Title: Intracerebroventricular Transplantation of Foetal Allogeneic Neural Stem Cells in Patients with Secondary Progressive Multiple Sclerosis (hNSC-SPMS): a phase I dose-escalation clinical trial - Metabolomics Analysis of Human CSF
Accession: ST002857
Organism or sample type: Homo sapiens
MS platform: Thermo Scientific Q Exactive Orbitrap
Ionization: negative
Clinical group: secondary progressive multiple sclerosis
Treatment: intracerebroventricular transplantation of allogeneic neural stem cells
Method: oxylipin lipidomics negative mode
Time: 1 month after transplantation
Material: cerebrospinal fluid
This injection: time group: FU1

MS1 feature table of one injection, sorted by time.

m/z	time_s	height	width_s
371.9013	36	4.8e4	2
313.9482	36	4.6e4	1
739.8837	36	4.4e4	1
616.8451	36	4.3e4	1
423.9460	36	4.1e4	2
684.8339	36	4.0e4	1
548.8579	36	3.8e4	2
226.0243	36	3.8e4	3
632.9251	36	2.6e5	2
646.9404	36	1.7e5	2
714.9278	36	1.3e5	2
440.9229	36	9.5e4	2
508.9108	36	7.8e4	1
314.9325	36	7.7e4	2
594.8543	36	7.6e4	2
288.9530	36	7.6e4	2
355.9590	36	6.0e4	2
372.9351	36	5.7e4	2
669.8387	36	5.7e4	2
290.9712	36	4.3e4	2
426.9456	36	4.2e4	1
514.8933	36	2.3e5	2
636.8900	36	2.2e5	2
553.0234	36	1.1e5	2
224.0314	36	9.3e4	4
526.8656	36	6.5e4	2
445.0543	36	6.4e4	2
278.9712	36	5.4e4	2
736.8288	36	4.5e4	2
618.9082	36	3.4e4	1
242.9434	37	2.3e5	4
446.9058	37	2.2e5	2
310.9312	37	1.7e5	2
332.9220	37	1.6e5	2
254.9168	37	2.0e5	3
426.8302	37	2.1e5	2
186.9287	37	2.0e5	4
726.6516	38	2.6e5	2
332.8546	38	2.3e5	2
724.6562	38	2.3e5	1
